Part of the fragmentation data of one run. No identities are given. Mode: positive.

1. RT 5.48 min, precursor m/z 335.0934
strong (>30%): 171.0133 205.9886 317.0808

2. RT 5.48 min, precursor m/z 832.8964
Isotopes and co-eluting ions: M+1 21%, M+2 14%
strong (>30%): 186.9937 268.9967 504.8850 586.9212 668.8937 668.9592 750.8493 750.8763
medium (5-30%): 104.9883 186.9822 515.0172 586.8531 586.8770 587.0983 668.8284 690.9218 712.9164 750.9533

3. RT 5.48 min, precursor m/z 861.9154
strong (>30%): 128.9415 128.9527 186.9841 268.9921 433.0038 532.9429 532.9624 532.9786 533.9815 534.0464 615.8801 615.9568 616.0092 616.0370 616.0720 697.9019 697.9353 697.9761 738.8914 738.9219 779.9119 779.9393

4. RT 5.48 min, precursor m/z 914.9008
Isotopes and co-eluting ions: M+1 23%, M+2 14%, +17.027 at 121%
strong (>30%): 668.9047 750.8878 832.8776 832.9182
medium (5-30%): 186.9860 268.9898 269.0059 505.0555 586.8736 586.8906 586.9178 587.1017 668.8538 709.8730 748.5485 750.7916 772.9695 791.8994 832.8249 832.9587 885.3450 885.4035

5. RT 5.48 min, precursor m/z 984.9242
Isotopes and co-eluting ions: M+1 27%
strong (>30%): 268.9921 433.0096 779.9551 820.8806 820.9128 861.8911 861.9241 902.9086 902.9467 943.9167
medium (5-30%): 104.9912 186.9879 284.9754 514.9981 574.9553 760.9251 820.9651 820.9974 821.4041 821.4403 837.9506 862.4110

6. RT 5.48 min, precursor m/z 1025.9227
strong (>30%): 268.9967 615.9813 616.0475 697.9761 779.9551 860.9219 861.8911 861.9241 861.9736 902.8960 902.9467 902.9636 943.8692 943.8994 943.9382 955.4009 966.0240 984.9178 984.9443 984.9884

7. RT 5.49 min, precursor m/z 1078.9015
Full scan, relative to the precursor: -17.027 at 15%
strong (>30%): 832.8857 914.8553 914.8893 914.9191 996.8655 996.9054 1078.9124
medium (5-30%): 268.9944 750.9109 832.9020 832.9344 914.9658 937.0302 949.0136 955.8874 955.9438 955.9960 977.9667 996.9764 996.9985 1037.8704 1037.9655

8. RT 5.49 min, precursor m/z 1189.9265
strong (>30%): 268.9967 515.0076 1025.0309 1025.9489 1066.8760 1107.9486 1129.9139 1148.9539 1149.3969

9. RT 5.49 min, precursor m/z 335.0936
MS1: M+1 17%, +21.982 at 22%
strong (>30%): 104.9970 128.9479 317.0883 335.0905

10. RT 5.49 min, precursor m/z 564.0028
strong (>30%): 235.9919 316.9132 316.9282 317.9998
medium (5-30%): 104.9912 128.9527 128.9607 153.9855 186.9975 234.9137 269.0036 284.9706 317.9196 317.9472 399.9059

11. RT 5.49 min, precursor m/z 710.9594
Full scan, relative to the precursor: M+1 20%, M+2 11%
strong (>30%): 128.9527 202.9605 202.9725 268.9967 284.9564 284.9659 284.9920 300.9468 300.9565 366.9654 366.9842 464.9476
medium (5-30%): 104.9955 120.9614 144.9229 186.9879 187.0014 203.9807 218.9404 292.9535 322.9682 382.9396

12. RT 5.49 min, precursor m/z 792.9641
strong (>30%): 104.9926 120.9660 186.9918 202.9705 268.9921 269.0059 284.9516 284.9706 300.9443 366.9842 432.9891 448.9825 464.9628 530.9529 531.0176 546.9408 546.9703 651.0176 726.9232

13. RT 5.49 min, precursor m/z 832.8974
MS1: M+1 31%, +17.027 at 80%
strong (>30%): 268.9852 504.9134 586.8803 586.9076 668.8719 668.9228 668.9518 709.8991 750.9186 750.9571
medium (5-30%): 269.0036 422.8646 504.8566 504.8850 587.0778 750.8339 832.8857

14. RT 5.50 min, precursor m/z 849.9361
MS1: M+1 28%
strong (>30%): 269.0036 292.9559 604.0422 644.9473 685.9258 726.9307
medium (5-30%): 128.9495 186.9841 268.9736 603.9179 644.9188 685.9442 691.9970 726.8891 726.9573 767.9106

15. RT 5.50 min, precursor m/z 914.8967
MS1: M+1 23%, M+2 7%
strong (>30%): 668.8719 750.8916 750.9378 832.9059
medium (5-30%): 268.9944 515.0044 586.8599 586.8906 587.0540 587.1221 668.9373 690.9217 709.8879 720.9946 729.2475 750.8454 751.0765 791.8756 791.9033 832.8411 885.3407 914.9020

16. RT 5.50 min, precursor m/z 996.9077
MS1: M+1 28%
strong (>30%): 668.8864 750.9032 750.9224 832.8532 832.9059 832.9384 914.9105
medium (5-30%): 268.9990 514.9980 734.9241 750.0678 751.0418 791.8598 791.8796 832.9708 833.4657 873.8590 873.8798 873.9338 873.9711 915.0040 955.8786

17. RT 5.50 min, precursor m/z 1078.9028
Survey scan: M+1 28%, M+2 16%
strong (>30%): 832.9019 914.9105 914.9445 996.8654 996.9097 996.9408 1078.8892
medium (5-30%): 268.9921 515.0076 750.8878 750.9147 832.8492 832.9587 914.8340 914.9827 955.9003 996.8077 996.8254 996.9896 1037.8929 1037.9200 1037.9790

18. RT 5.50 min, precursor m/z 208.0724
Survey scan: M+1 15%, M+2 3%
strong (>30%): 208.0630 208.0793 208.0874

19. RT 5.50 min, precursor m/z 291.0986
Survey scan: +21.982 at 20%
strong (>30%): 84.0769 116.0149 130.0834 132.0137 144.0108 162.0218 245.0993
medium (5-30%): 86.9945 116.0058 142.0596 188.0752 245.0773

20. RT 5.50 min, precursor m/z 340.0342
strong (>30%): 176.0239
medium (5-30%): 176.0612

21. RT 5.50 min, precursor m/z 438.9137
strong (>30%): 128.9495 234.9137 274.8988 274.9082 274.9175 316.9232 333.0435 357.0437 357.0623
medium (5-30%): 134.9996 192.0524 192.0894 293.0497 311.0692 333.0640 357.0092 357.0225

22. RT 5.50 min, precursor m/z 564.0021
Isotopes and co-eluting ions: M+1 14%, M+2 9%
strong (>30%): 235.9897 318.0048
medium (5-30%): 128.9591 153.9803 153.9890 153.9960 186.9918 234.9116 236.0372 268.9760 268.9852 269.0059 316.9232 317.9221 398.9202 399.9312 399.9481 399.9986 422.8906

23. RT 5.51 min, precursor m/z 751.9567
strong (>30%): 120.9583 128.9511 186.9956 202.9585 284.9754 292.9559 308.9414 341.9444 341.9782 423.9605 445.9742 504.8945 505.9623 505.9844 527.9846 528.0266 538.9678 586.9109 587.8714 587.9464 587.9668 610.0110

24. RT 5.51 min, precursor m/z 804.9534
strong (>30%): 268.9736 269.0036 298.0237 640.9922 730.3294

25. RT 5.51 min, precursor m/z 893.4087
strong (>30%): 268.9990 728.9402 728.9553 729.9231 863.4016 863.4222
medium (5-30%): 186.9860 292.9680 298.0237 586.8735 668.8828 669.0137 669.1263 707.3218 729.4373 750.8954 803.2095 811.4384 833.2629

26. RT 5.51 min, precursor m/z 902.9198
strong (>30%): 176.0295 186.9899 268.9875 269.0082 292.9463 340.0476 433.0008 492.9672 575.0091 657.0010 657.1271 678.9181 697.8907 697.9427 720.8475 738.8607 738.9180 738.9448 779.8490 779.9158 779.9315 820.9490

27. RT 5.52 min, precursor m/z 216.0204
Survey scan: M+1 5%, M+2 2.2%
strong (>30%): 134.0201
medium (5-30%): 134.5200

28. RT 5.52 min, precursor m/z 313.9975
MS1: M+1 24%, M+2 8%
strong (>30%): 134.0088 134.0218 149.9890

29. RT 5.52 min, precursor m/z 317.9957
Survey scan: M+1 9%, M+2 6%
strong (>30%): 153.9908
medium (5-30%): 128.9543 176.0370

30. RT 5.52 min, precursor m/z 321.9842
strong (>30%): 128.9511
medium (5-30%): 84.9684 158.0223
weak (<5%): 84.9606

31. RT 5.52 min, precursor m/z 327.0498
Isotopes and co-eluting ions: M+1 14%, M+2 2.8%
strong (>30%): 134.0169
weak (<5%): 98.9805 104.9941

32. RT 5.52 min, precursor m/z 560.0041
strong (>30%): 149.9907 232.0002 298.0238 314.0081
medium (5-30%): 128.9575 134.0185 134.0283 186.9937 202.9625 216.0185 245.0509 256.0045 265.0289 284.9731 285.0490 327.0418

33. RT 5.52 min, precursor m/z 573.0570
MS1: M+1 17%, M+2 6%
strong (>30%): 134.0218 245.0531 327.0520
medium (5-30%): 216.0206 298.0214
weak (<5%): 186.9957 216.0082 244.9630 326.0236 351.0102

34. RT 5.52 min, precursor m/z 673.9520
strong (>30%): 134.0201 345.9501 398.9343 427.9628 509.9402
medium (5-30%): 104.9869 104.9927 128.9527 134.0104 268.9967 316.9133 327.0698 345.9971 369.0924 399.0943 427.9163 428.0820 428.1169 428.1344 480.9206 562.9425 591.9672

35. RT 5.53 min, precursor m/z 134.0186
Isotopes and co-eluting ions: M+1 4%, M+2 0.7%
strong (>30%): 58.0679

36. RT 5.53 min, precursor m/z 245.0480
strong (>30%): 134.0185

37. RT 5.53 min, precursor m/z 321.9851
strong (>30%): 128.9511

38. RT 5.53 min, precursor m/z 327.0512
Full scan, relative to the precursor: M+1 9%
strong (>30%): 134.0153

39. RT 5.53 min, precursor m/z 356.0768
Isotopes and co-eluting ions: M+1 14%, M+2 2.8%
strong (>30%): 134.0169

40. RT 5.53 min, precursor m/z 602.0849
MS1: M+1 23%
strong (>30%): 134.0218 327.0443 356.0726
medium (5-30%): 245.0554 298.0165 298.0262 438.0743
weak (<5%): 216.0268 273.9794 351.0234 438.0626 462.0465 490.9756 520.0875 520.1259

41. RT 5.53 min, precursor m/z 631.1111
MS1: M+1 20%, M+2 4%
strong (>30%): 327.0494 356.0753
medium (5-30%): 134.0201 245.0531 467.0985
weak (<5%): 351.0260 438.0949 520.0779 549.1252

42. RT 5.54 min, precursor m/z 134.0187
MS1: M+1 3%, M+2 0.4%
strong (>30%): 88.0685

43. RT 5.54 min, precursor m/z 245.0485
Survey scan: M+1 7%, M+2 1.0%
strong (>30%): 134.0183

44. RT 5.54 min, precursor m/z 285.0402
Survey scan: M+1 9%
strong (>30%): 62.9808 134.0215
medium (5-30%): 132.0038 155.9971 174.0084
weak (<5%): 112.9520 120.9612 132.0167 136.0463

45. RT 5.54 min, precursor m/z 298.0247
strong (>30%): 134.0215
medium (5-30%): 124.9343 142.9485

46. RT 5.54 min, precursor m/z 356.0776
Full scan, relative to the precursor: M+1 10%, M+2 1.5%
strong (>30%): 134.0199

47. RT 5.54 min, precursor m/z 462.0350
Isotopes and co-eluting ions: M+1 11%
strong (>30%): 128.9541 134.0199
medium (5-30%): 216.0160 216.0305 245.0527 298.0281 345.9442 351.0122 456.9880
weak (<5%): 84.9604 104.9925 186.9934 239.9693 239.9911 245.0351 351.0438 356.0614

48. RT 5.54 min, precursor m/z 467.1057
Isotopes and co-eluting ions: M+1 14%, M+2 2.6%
strong (>30%): 134.0183 245.0461 356.0799

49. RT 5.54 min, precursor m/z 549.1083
strong (>30%): 134.0166 245.0417 356.0879
medium (5-30%): 327.0564 420.0598
weak (<5%): 128.9509 216.0098 285.0318 309.0347 309.0520 326.0432 327.0844 351.0017 354.9724 357.0777 418.0577 420.1001 456.9670 462.0305 467.0885 531.0718 531.1107

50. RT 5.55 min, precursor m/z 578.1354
strong (>30%): 356.0746
medium (5-30%): 134.0183 245.0505
weak (<5%): 467.1068

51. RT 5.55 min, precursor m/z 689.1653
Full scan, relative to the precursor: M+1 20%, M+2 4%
strong (>30%): 356.0720
medium (5-30%): 245.0527 467.1037 578.1428
weak (<5%): 134.0183

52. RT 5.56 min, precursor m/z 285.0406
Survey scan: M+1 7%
strong (>30%): 62.9819 134.0134 136.0480
medium (5-30%): 132.0038 154.0550 156.0006
weak (<5%): 156.0111 156.0743

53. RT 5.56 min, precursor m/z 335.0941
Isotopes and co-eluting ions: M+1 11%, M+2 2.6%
strong (>30%): 335.0925
medium (5-30%): 134.0199 203.0502 317.0678 317.0978
weak (<5%): 185.0442

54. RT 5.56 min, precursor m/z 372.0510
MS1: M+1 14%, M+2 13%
strong (>30%): 134.0183 149.9904
weak (<5%): 149.5347 198.0099

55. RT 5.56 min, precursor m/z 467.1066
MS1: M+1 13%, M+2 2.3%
strong (>30%): 134.0166 245.0483 356.0773

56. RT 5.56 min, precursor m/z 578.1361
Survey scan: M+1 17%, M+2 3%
strong (>30%): 356.0746
medium (5-30%): 134.0183 245.0417
weak (<5%): 467.1068

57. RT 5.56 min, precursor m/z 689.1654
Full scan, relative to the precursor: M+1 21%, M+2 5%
strong (>30%): 356.0773
medium (5-30%): 467.1037 578.1327
weak (<5%): 134.0166 245.0461

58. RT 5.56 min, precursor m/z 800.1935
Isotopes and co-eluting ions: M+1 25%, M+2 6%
strong (>30%): 356.0773 467.0946 578.1394 689.1672
weak (<5%): 134.0134 149.9835 176.0348 245.0307 245.0505 245.0659 354.9724 462.0456 465.6592 468.1946 561.9916 578.2172 676.0239 687.0439 689.0860 689.7391 696.0977 739.9791

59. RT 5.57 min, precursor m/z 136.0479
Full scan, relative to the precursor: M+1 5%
strong (>30%): 44.0487

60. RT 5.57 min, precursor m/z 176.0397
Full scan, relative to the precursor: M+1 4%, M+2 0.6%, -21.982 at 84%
strong (>30%): 62.9797 62.9864 86.9917 87.0009 134.0166
medium (5-30%): 60.0798 158.0343

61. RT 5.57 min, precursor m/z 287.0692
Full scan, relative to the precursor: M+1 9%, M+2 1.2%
strong (>30%): 134.0166 176.0348
medium (5-30%): 86.9917 158.0326
weak (<5%): 62.9831 65.0121 124.9359 136.0463 156.0620

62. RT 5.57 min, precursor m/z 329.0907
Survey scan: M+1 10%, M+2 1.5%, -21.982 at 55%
strong (>30%): 134.0166 176.0404
medium (5-30%): 62.9831 86.9904 158.0291
weak (<5%): 132.0006 155.9988 174.0084

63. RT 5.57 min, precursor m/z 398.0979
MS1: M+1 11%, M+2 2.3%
strong (>30%): 176.0385
medium (5-30%): 134.0182 287.0662
weak (<5%): 158.0326

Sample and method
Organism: Homo sapiens
MS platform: ABI Sciex 6600 TripleTOF
Study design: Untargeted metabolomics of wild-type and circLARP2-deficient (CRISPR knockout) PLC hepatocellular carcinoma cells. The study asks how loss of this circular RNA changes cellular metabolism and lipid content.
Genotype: circLARP2 knockout
Strain: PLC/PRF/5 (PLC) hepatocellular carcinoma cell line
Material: Cultured cells
Sample: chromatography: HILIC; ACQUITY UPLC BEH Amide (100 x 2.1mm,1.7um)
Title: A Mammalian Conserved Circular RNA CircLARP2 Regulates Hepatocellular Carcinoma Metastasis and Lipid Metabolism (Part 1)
